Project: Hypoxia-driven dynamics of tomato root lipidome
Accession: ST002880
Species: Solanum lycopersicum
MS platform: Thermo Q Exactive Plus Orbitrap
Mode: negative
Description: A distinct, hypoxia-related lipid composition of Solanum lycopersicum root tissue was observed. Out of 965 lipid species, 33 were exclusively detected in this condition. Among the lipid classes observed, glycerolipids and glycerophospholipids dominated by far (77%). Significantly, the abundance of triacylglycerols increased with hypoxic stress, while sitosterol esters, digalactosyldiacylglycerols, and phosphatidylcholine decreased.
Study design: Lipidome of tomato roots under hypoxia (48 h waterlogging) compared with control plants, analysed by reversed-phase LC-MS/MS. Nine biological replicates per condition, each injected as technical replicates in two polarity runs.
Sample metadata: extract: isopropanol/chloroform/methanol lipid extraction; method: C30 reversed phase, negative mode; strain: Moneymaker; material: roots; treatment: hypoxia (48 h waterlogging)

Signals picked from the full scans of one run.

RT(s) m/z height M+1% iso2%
963 213.9101 1.2e5 - -
963 336.8557 1.2e5 - -
963 136.8904 1.1e5 - -
963 187.8880 9.5e4 - -
963 158.9812 8.1e4 - -
963 770.5699 8.0e4 - -
963 128.9272 7.7e4 - -
963 159.0388 7.5e4 - -
963 333.8559 7.2e4 - -
963 160.9900 6.8e4 - -
963 256.9062 6.6e4 - -
963 157.8999 6.5e4 - -
963 158.9689 6.3e4 - -
963 338.8575 5.5e4 - -
963 629.1266 5.2e4 53 -
964 118.9228 4.5e5 - -
964 142.9278 4.0e5 - -
964 100.9245 3.0e5 10 -
964 113.0229 2.4e5 - -
964 130.9277 2.2e5 - -
964 131.9144 1.7e5 - -
964 259.9006 1.6e5 - -
964 134.9205 1.2e5 - -
964 156.8938 1.1e5 - -
964 102.9305 1.0e5 - -
964 188.8869 9.1e4 - -
964 115.9593 8.4e4 - -
964 164.8944 7.3e4 - -
964 161.8930 6.0e4 - -
964 828.5762 5.5e4 54 -
964 203.8830 5.5e4 - -
966 160.9728 4.1e5 - -
966 159.9778 4.1e5 - -
966 162.8924 1.7e5 16 12
966 160.9173 1.6e5 - -
966 159.8928 1.2e5 - -
966 332.8264 1.2e5 - -
966 101.9226 1.1e5 - -
966 160.8916 1.1e5 - -
966 160.9344 9.7e4 - -
966 112.9976 9.1e4 - -
966 158.9677 8.1e4 - -
966 101.9400 7.9e4 - -
966 115.8784 7.6e4 - -
966 330.8568 7.6e4 - -
966 261.9141 7.6e4 - -
966 158.9087 7.3e4 - -
966 190.9204 6.2e4 - -
966 119.9230 6.1e4 - -
966 204.8819 5.4e4 - -
966 189.8882 5.3e4 - -
967 342.8550 2.0e5 - -
967 643.1783 1.9e5 - -
967 112.9804 1.7e5 - -
967 112.9808 1.4e5 - -
967 583.1364 8.3e4 - -
967 206.8826 5.6e4 - -
969 754.5394 3.0e5 43 -
969 598.1913 1.1e5 - -
971 146.9223 2.4e5 - -
971 677.5837 5.6e4 - -
972 756.5533 1.2e5 35 -
974 951.6257 8.0e4 52 -
974 111.0074 6.0e4 - -
975 775.5496 7.2e4 48 -
975 239.0595 6.8e4 - -
978 814.5601 1.4e5 49 17
978 979.5218 5.4e4 55 -
979 856.6072 2.7e5 63 18
979 596.5262 4.9e4 - -
980 581.5262 2.4e5 36 11
980 698.5041 1.5e5 - -
980 649.5137 1.0e5 53 -
980 870.6233 7.0e4 71 -
980 821.4976 5.3e4 64 -
981 989.6418 5.1e5 47 20
981 813.5741 1.8e5 - -
981 111.0073 5.0e4 - -
984 580.4948 1.7e5 39 -
984 127.0387 8.4e4 - -
985 863.5655 1.8e5 47 9
985 112.9803 1.5e5 - -
989 248.9603 2.0e5 - -
990 121.0281 2.6e5 - -
990 977.6419 1.9e5 51 -
992 705.5124 8.1e4 41 -
992 839.5891 7.3e4 58 -
992 158.9673 7.3e4 - -
992 158.9805 7.0e4 - -
993 112.9802 1.5e5 - -
993 159.0409 6.2e4 - -
993 115.9607 5.1e4 - -
995 342.8550 4.0e5 - -
995 341.8573 2.8e5 - -
995 117.0179 1.6e5 - -
995 261.9141 1.4e5 - -
995 332.8265 1.3e5 - -
995 340.8595 1.0e5 - -
995 343.8522 9.3e4 - -
995 158.9677 8.5e4 - -
995 115.9149 6.8e4 - -
995 183.8970 6.5e4 - -
995 331.8286 6.3e4 - -
995 314.8607 5.7e4 - -
995 294.9504 5.4e4 - -
996 134.8934 4.9e5 - -
996 158.9812 9.1e4 - -
996 779.6043 8.3e4 54 -
996 158.9087 7.6e4 - -
996 115.8784 7.0e4 - -
998 200.8582 3.8e5 - -
998 201.8584 1.1e5 - -
998 256.9062 8.4e4 - -
1001 113.0228 2.4e5 - -
1001 259.9006 1.5e5 - -
1001 814.6055 1.5e5 55 -
1003 133.9223 5.0e5 - -
1003 749.5338 4.4e5 45 15
1003 226.9781 3.3e5 - -
1003 112.9803 1.9e5 - -
1003 699.4972 1.5e5 40 -
1003 115.9149 7.9e4 - -
1003 159.0386 7.0e4 - -
1003 112.9974 6.5e4 - -
1003 209.8493 5.3e4 - -
1005 100.9245 3.0e5 - -
1005 303.8984 1.4e5 - -
1005 704.5227 1.2e5 - -
1005 407.1687 8.6e4 - -
1005 115.9236 7.8e4 - -
1005 808.6310 6.0e4 - -
1005 111.0074 5.2e4 - -
1008 738.5073 1.2e5 39 -
1008 127.0387 8.9e4 - -
1009 956.6749 4.2e5 59 22
1011 112.9977 7.5e4 - -
1013 891.4683 8.2e4 57 -
1014 768.5549 5.2e5 46 12
1014 521.3402 1.3e5 47 44
1016 146.9219 2.3e5 - -
1016 930.6595 1.2e5 67 -
1016 127.0387 9.4e4 - -
1017 643.1785 3.1e5 47 18
1017 775.5504 7.4e4 59 -
1019 806.5915 9.1e4 42 -
1019 584.1384 5.2e4 - -
1021 112.9803 1.9e5 - -
1021 112.9459 1.6e5 - -
1021 629.1265 9.0e4 51 -
1021 158.9675 9.0e4 - -
1021 965.6404 5.1e4 - -
1022 144.9160 5.0e4 - -
1024 598.1908 1.1e5 29 -
1025 178.9768 5.3e4 - -
1027 146.9221 2.4e5 - -
1027 112.9803 1.9e5 - -
1027 826.5607 1.6e5 40 -
1027 173.9253 1.4e5 - -
1027 738.5503 6.4e4 - -
1027 670.5632 5.7e4 - -
1029 666.5292 3.4e5 40 -
1029 437.2057 1.4e5 - -
1029 206.8826 7.8e4 - -
1029 112.9977 6.9e4 - -
1030 712.5192 2.3e5 52 20
1030 801.5739 1.2e5 - -
1030 115.9231 7.1e4 - -
1030 594.5104 7.0e4 - -
1030 203.8830 6.8e4 - -
1030 770.5706 5.8e4 46 -
1032 856.6073 4.9e5 56 18
1034 756.5549 2.2e5 40 -
1034 158.8921 6.7e4 - -
1035 794.5707 1.3e5 54 -
1035 127.0387 1.0e5 - -
1035 115.9149 7.8e4 - -
1035 802.5772 5.8e4 36 -
1037 144.9159 5.8e4 - -
1038 112.9801 2.0e5 - -
1038 113.0239 1.3e5 - -
1038 115.8796 8.2e4 - -
1038 115.9607 7.5e4 - -
1038 158.9825 7.5e4 - -
1038 438.2093 5.2e4 - -
1040 100.9245 4.0e5 - -
1040 113.0229 2.7e5 - -
1040 130.9277 2.5e5 - -
1040 176.9124 1.8e5 - -
1040 101.9400 1.2e5 - -
1040 112.9976 8.3e4 - -
1040 159.0390 7.8e4 - -
1040 119.9230 7.2e4 - -
1040 116.9682 6.0e4 - -
1040 144.9781 5.5e4 - -
1042 158.9676 9.6e4 - -
1042 158.8921 7.2e4 - -
1042 158.9898 6.4e4 - -
1043 116.9313 7.5e4 - -
1043 115.9405 7.3e4 - -
1045 115.9231 9.8e4 - -
